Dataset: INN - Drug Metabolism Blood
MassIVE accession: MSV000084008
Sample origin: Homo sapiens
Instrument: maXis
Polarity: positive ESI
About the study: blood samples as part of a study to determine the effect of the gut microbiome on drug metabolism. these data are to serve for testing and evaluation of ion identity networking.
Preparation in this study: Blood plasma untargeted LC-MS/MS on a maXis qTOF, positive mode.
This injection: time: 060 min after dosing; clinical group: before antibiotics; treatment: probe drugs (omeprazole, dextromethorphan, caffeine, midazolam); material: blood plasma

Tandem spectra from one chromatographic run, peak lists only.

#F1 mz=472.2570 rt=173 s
177.116 [77]
232.132 [84]
258.944 [86]
291.936 [68]
298.169 [114]
340.966 [77]
351.804 [68]
375.207 [98]
384.264 [70]
400.917 [86]
442.900 [75]
453.003 [70]
453.177 [77]
472.255 [999]

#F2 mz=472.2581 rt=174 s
87.042 [103]
133.085 [158]
134.072 [111]
188.102 [205]
203.085 [92]
210.116 [117]
271.068 [100]
292.954 [122]
308.360 [111]
338.901 [117]
413.033 [114]
417.891 [114]
461.799 [97]
472.258 [999]

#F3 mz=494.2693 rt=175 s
89.061 [92]
143.013 [69]
144.082 [94]
166.091 [67]
254.143 [108]
298.174 [98]
302.144 [71]
321.122 [96]
360.906 [69]
405.038 [71]
427.881 [81]
487.055 [75]
492.745 [75]
494.270 [999]

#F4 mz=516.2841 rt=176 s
89.058 [86]
144.078 [86]
200.077 [80]
310.972 [82]
312.881 [69]
337.094 [82]
357.023 [139]
387.238 [97]
409.008 [82]
461.268 [86]
482.187 [84]
506.299 [88]
510.769 [77]
516.285 [999]

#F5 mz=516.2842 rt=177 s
89.057 [122]
146.057 [131]
177.117 [144]
195.128 [170]
283.101 [160]
325.072 [122]
368.919 [106]
412.017 [118]
413.042 [93]
439.038 [122]
473.157 [109]
492.418 [112]
505.293 [93]
516.282 [999]

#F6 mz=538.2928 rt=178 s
164.100 [85]
233.084 [49]
251.116 [65]
255.121 [41]
273.264 [51]
275.935 [47]
305.063 [65]
361.154 [65]
419.047 [69]
419.992 [45]
426.072 [99]
483.008 [63]
498.871 [79]
538.294 [999]

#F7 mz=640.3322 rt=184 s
89.059 [714]
103.040 [587]
109.063 [476]
127.037 [809]
199.150 [507]
315.866 [523]
389.269 [539]
392.109 [698]
413.154 [571]
464.305 [999]
513.909 [571]
563.223 [587]
577.095 [507]
577.388 [555]

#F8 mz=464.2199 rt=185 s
80.948 [76]
203.074 [48]
204.072 [48]
226.125 [52]
250.289 [48]
253.193 [102]
288.159 [192]
297.123 [111]
298.130 [89]
327.050 [55]
332.169 [58]
361.193 [54]
447.222 [51]
464.217 [999]

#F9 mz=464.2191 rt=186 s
173.102 [26]
204.076 [41]
211.129 [38]
226.927 [38]
239.115 [33]
253.185 [52]
290.174 [27]
297.123 [275]
302.840 [27]
303.139 [34]
346.194 [26]
390.174 [27]
445.199 [40]
464.219 [999]

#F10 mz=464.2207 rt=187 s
135.006 [235]
203.065 [81]
222.112 [93]
225.109 [99]
225.140 [81]
245.000 [134]
288.161 [151]
297.123 [337]
313.126 [116]
315.157 [99]
396.880 [99]
401.165 [102]
404.205 [151]
464.214 [999]

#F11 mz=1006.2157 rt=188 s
168.065 [76]
597.809 [84]
644.010 [999]
645.024 [120]
716.865 [78]
728.166 [89]
767.913 [97]
848.196 [89]
871.967 [84]
877.959 [107]
895.869 [131]
963.924 [92]
968.876 [89]
1002.720 [94]

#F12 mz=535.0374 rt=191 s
188.074 [147]
255.063 [114]
272.197 [111]
276.943 [117]
302.988 [191]
303.989 [102]
348.978 [239]
350.978 [138]
427.150 [120]
431.068 [105]
439.482 [117]
445.019 [108]
455.998 [105]
535.037 [999]

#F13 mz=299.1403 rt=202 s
184.096 [90]
198.118 [44]
213.096 [60]
225.104 [136]
228.127 [74]
232.032 [92]
253.128 [50]
256.120 [102]
257.055 [48]
257.111 [70]
270.173 [68]
271.145 [225]
284.115 [78]
299.141 [999]

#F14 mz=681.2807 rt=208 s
136.076 [82]
191.125 [73]
198.772 [82]
240.131 [106]
299.139 [999]
300.139 [265]
326.115 [88]
333.106 [142]
429.169 [217]
531.231 [78]
623.356 [95]
645.230 [90]
649.250 [388]
650.260 [175]

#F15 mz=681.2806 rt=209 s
272.141 [75]
283.150 [65]
299.140 [999]
300.140 [178]
347.115 [63]
350.893 [67]
368.057 [93]
429.172 [158]
430.169 [99]
483.040 [91]
500.757 [65]
529.201 [65]
611.146 [69]
649.259 [162]

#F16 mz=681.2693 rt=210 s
221.099 [133]
294.234 [131]
299.140 [999]
300.144 [275]
306.079 [105]
329.257 [92]
429.166 [311]
430.172 [115]
531.218 [112]
610.987 [107]
619.062 [105]
649.255 [361]
650.257 [167]
679.378 [128]

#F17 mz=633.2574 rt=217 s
194.095 [100]
213.970 [136]
244.100 [103]
247.123 [94]
248.863 [109]
269.133 [124]
299.141 [318]
300.143 [206]
331.137 [165]
345.101 [115]
458.859 [109]
516.124 [136]
588.960 [112]
633.254 [999]

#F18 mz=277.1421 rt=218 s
162.028 [86]
201.043 [95]
202.960 [98]
229.999 [107]
275.278 [248]
277.142 [999]

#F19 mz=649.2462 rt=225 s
170.102 [96]
254.957 [107]
276.169 [132]
299.138 [702]
300.139 [355]
302.126 [112]
326.134 [132]
342.119 [91]
349.155 [117]
438.059 [119]
472.182 [117]
499.044 [94]
607.153 [104]
649.253 [999]

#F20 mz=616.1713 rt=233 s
200.063 [71]
270.925 [71]
336.950 [77]
353.152 [120]
453.940 [86]
477.827 [91]
477.985 [69]
494.190 [69]
509.542 [86]
521.023 [86]
557.165 [226]
568.737 [89]
569.052 [71]
616.180 [999]

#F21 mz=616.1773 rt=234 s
176.975 [78]
227.925 [98]
230.931 [78]
287.135 [131]
313.166 [76]
329.960 [74]
390.003 [102]
406.765 [74]
472.272 [82]
477.988 [131]
499.163 [118]
557.161 [321]
614.192 [78]
616.174 [999]

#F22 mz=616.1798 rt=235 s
85.972 [38]
89.069 [45]
159.117 [41]
196.031 [42]
255.008 [47]
287.943 [37]
375.966 [38]
439.279 [41]
456.007 [39]
498.149 [46]
518.828 [40]
557.168 [264]
558.163 [59]
616.179 [999]

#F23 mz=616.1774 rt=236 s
138.906 [46]
192.064 [37]
322.053 [37]
475.964 [37]
498.154 [98]
541.958 [40]
557.163 [86]
569.995 [54]
573.014 [42]
575.269 [47]
577.944 [48]
596.216 [43]
614.174 [46]
616.178 [999]

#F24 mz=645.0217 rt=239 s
93.931 [372]
224.903 [395]
227.983 [348]
297.139 [302]
337.107 [337]
411.119 [337]
469.762 [372]
517.121 [557]
526.142 [337]
581.017 [360]
583.087 [418]
593.119 [383]
643.206 [430]
645.023 [999]

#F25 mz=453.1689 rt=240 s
80.949 [160]
175.080 [100]
203.894 [97]
231.015 [123]
239.981 [93]
272.920 [103]
300.806 [146]
340.922 [100]
348.046 [137]
424.935 [110]
427.065 [97]
428.159 [140]
451.193 [113]
453.168 [999]

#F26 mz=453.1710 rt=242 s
297.052 [36]
311.256 [58]
334.011 [69]
343.716 [77]
357.781 [39]
398.278 [101]
411.149 [51]
413.455 [79]
451.270 [39]
453.170 [999]

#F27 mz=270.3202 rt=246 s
83.021 [783]
148.090 [810]
179.973 [972]
180.981 [486]
187.232 [729]
192.003 [999]
194.929 [675]
229.111 [729]
254.259 [675]

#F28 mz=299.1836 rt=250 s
124.120 [114]
149.126 [61]
172.075 [58]
218.020 [109]
253.179 [86]
257.866 [61]
282.277 [45]
299.182 [999]

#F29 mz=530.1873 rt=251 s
97.103 [110]
201.057 [113]
295.108 [146]
341.116 [564]
342.107 [246]
377.010 [113]
382.987 [126]
409.136 [193]
412.124 [139]
472.108 [133]
472.770 [120]
472.810 [110]
489.174 [275]
530.192 [999]

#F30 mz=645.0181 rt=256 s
141.016 [769]
247.183 [557]
318.150 [769]
473.225 [673]
474.143 [692]
521.907 [673]
522.045 [865]
572.076 [692]
577.788 [865]
602.030 [999]
612.160 [615]
636.725 [692]
643.274 [731]
645.025 [884]

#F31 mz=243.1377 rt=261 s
116.972 [148]
131.010 [110]
189.134 [179]
194.867 [127]
222.934 [79]
243.138 [999]

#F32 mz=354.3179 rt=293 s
77.006 [118]
78.003 [128]
93.035 [128]
113.076 [121]
135.086 [159]
147.082 [173]
284.937 [135]
312.278 [138]
313.295 [709]
331.307 [999]
332.311 [315]
334.242 [156]
338.357 [194]
354.317 [563]

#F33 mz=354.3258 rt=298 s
77.005 [133]
99.124 [136]
107.051 [188]
113.026 [133]
113.076 [213]
121.068 [116]
131.086 [288]
161.101 [145]
167.185 [168]
184.892 [197]
313.289 [381]
331.307 [999]
331.713 [120]
332.298 [162]

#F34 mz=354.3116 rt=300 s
77.003 [227]
93.038 [143]
95.016 [91]
117.074 [183]
123.126 [82]
127.000 [96]
131.087 [134]
149.098 [112]
257.223 [109]
259.210 [89]
313.298 [343]
314.307 [85]
331.305 [999]
332.305 [178]

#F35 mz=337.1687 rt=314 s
156.988 [124]
157.018 [145]
169.015 [296]
170.996 [193]
173.997 [133]
174.992 [184]
185.009 [477]
189.009 [447]
193.162 [142]
199.010 [266]
225.040 [157]
239.056 [235]
280.089 [127]
337.168 [999]

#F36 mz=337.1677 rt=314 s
142.980 [61]
170.993 [92]
182.995 [67]
185.010 [70]
189.006 [232]
193.034 [80]
199.002 [124]
203.009 [100]
211.022 [67]
225.043 [313]
227.038 [73]
239.055 [138]
335.152 [109]
337.170 [999]

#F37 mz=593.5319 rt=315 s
155.885 [101]
224.112 [135]
263.236 [105]
279.072 [114]
438.150 [105]
476.294 [163]
534.751 [132]
567.712 [117]
575.525 [194]
576.536 [111]
582.210 [105]
591.325 [111]
591.409 [184]
593.538 [999]

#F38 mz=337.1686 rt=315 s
130.996 [137]
174.993 [157]
176.988 [197]
185.011 [300]
189.005 [193]
201.006 [166]
203.023 [206]
211.075 [139]
225.046 [280]
227.061 [157]
239.058 [193]
241.070 [148]
335.146 [206]
337.167 [999]

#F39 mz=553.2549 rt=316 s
174.027 [63]
276.949 [65]
418.288 [68]
447.431 [57]
528.962 [83]
533.384 [78]
550.504 [68]
550.621 [294]
551.267 [79]
551.321 [133]
551.375 [59]
551.507 [59]
551.631 [214]
553.252 [999]

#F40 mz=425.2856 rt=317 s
151.148 [87]
200.992 [73]
234.903 [63]
243.848 [53]
277.238 [59]
284.809 [71]
307.259 [51]
313.199 [77]
319.923 [49]
337.207 [65]
348.886 [57]
387.343 [43]
415.312 [53]
425.289 [999]

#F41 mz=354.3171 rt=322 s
79.018 [148]
83.082 [82]
103.055 [123]
127.094 [202]
131.089 [281]
141.108 [84]
173.132 [68]
313.291 [200]
325.206 [89]
331.300 [999]
333.706 [77]
340.956 [70]
349.319 [100]
354.321 [418]

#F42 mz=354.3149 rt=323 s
75.025 [114]
77.004 [236]
95.015 [318]
97.098 [119]
99.062 [207]
101.042 [114]
149.094 [156]
243.068 [122]
252.097 [105]
313.293 [343]
331.301 [999]
332.292 [133]
349.318 [136]
354.320 [375]

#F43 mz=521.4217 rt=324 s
137.094 [290]
177.167 [251]
224.175 [197]
299.064 [232]
310.057 [169]
391.365 [181]
392.365 [175]
405.364 [251]
501.390 [210]
503.414 [331]
518.390 [223]
519.364 [356]
519.401 [226]
521.427 [999]

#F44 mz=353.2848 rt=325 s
77.005 [158]
95.085 [158]
147.082 [311]
149.012 [144]
170.996 [158]
183.065 [175]
235.100 [162]
267.190 [144]
285.109 [153]
301.292 [180]
308.153 [171]
313.293 [292]
314.297 [193]
331.304 [999]

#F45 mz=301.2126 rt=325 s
90.977 [46]
96.089 [35]
133.102 [31]
162.903 [39]
200.865 [23]
222.983 [27]
241.256 [51]
258.251 [116]
276.260 [47]
281.149 [26]
299.165 [44]
301.213 [999]

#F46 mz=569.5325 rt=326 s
175.095 [22]
299.245 [16]
317.247 [34]
318.267 [16]
331.298 [31]
333.250 [27]
531.120 [19]
535.265 [18]
535.313 [18]
549.450 [28]
551.526 [21]
552.525 [34]
567.395 [41]
569.533 [999]

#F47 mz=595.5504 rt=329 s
169.126 [110]
261.222 [110]
310.174 [99]
323.166 [112]
389.187 [101]
391.203 [209]
556.430 [105]
576.482 [99]
577.551 [112]
578.542 [103]
593.256 [103]
593.362 [116]
593.411 [132]
595.545 [999]

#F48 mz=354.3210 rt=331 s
77.004 [65]
95.014 [106]
103.062 [61]
106.028 [63]
117.077 [78]
121.069 [71]
127.096 [65]
129.074 [100]
313.203 [86]
313.296 [239]
314.295 [108]
331.303 [999]
332.306 [168]
349.306 [133]

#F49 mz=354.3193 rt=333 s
93.035 [122]
95.016 [300]
111.103 [76]
113.027 [166]
121.069 [104]
131.087 [170]
152.152 [78]
199.001 [72]
264.033 [80]
313.293 [396]
331.301 [999]
332.307 [252]
349.314 [250]
354.325 [294]

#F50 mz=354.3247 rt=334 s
75.026 [134]
95.013 [257]
97.100 [176]
99.062 [168]
118.075 [92]
125.036 [139]
131.090 [156]
147.085 [183]
309.174 [106]
313.291 [504]
331.301 [999]
332.310 [178]
349.320 [230]
354.322 [586]

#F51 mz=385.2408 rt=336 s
118.065 [603]
118.086 [999]
179.977 [625]
196.864 [562]
217.095 [603]
231.152 [749]
259.201 [562]
284.819 [583]
325.332 [666]
338.347 [812]
339.340 [541]
351.301 [770]
353.198 [603]
373.294 [603]

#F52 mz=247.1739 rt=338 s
107.966 [34]
124.087 [999]
148.089 [42]
152.981 [42]
189.106 [62]
203.143 [37]
204.149 [66]
206.142 [46]
212.147 [193]
221.148 [213]
225.961 [37]
235.903 [74]
237.895 [35]
247.170 [147]

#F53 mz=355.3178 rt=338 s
77.003 [241]
85.104 [133]
95.014 [189]
99.064 [167]
113.078 [179]
169.141 [121]
236.872 [152]
253.287 [158]
303.250 [127]
313.293 [365]
331.309 [999]
332.307 [473]
349.313 [235]
355.320 [213]

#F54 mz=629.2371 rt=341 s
123.046 [124]
123.082 [86]
125.097 [118]
299.122 [161]
323.241 [83]
331.102 [999]
343.105 [397]
357.066 [89]
391.316 [135]
410.167 [118]
486.682 [92]
521.987 [104]
583.223 [109]
629.241 [340]

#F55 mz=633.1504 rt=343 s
175.120 [28]
223.064 [28]
224.075 [31]
225.028 [27]
287.015 [30]
301.059 [31]
331.104 [41]
355.070 [43]
357.074 [101]
372.103 [71]
373.101 [90]
374.094 [36]
631.462 [45]
633.151 [999]

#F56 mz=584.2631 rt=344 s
211.088 [15]
225.102 [18]
227.118 [23]
269.108 [12]
271.109 [12]
271.145 [26]
284.116 [10]
286.132 [167]
287.136 [41]
297.125 [24]
299.140 [999]
300.144 [193]
301.148 [18]
584.263 [315]

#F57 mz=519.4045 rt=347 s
237.146 [42]
239.163 [727]
240.169 [67]
257.171 [62]
259.172 [37]
295.224 [37]
301.194 [45]
303.232 [246]
304.235 [48]
409.159 [38]
495.157 [62]
503.410 [62]
517.390 [163]
519.400 [999]

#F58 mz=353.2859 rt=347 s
97.048 [145]
99.112 [108]
107.050 [114]
111.121 [101]
125.136 [95]
145.103 [123]
183.050 [120]
198.063 [92]
233.198 [108]
245.233 [83]
296.290 [123]
313.296 [141]
331.307 [476]
353.287 [999]

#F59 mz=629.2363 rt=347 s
160.112 [47]
219.067 [47]
299.062 [99]
313.094 [48]
330.942 [55]
331.105 [999]
332.105 [247]
343.102 [291]
356.062 [65]
362.317 [45]
402.149 [47]
509.351 [47]
627.457 [69]
629.233 [234]

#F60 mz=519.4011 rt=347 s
111.085 [79]
153.059 [113]
161.133 [93]
187.999 [103]
207.172 [79]
239.162 [683]
240.163 [176]
272.942 [117]
303.237 [160]
304.222 [79]
309.207 [93]
503.396 [91]
504.431 [127]
519.402 [999]
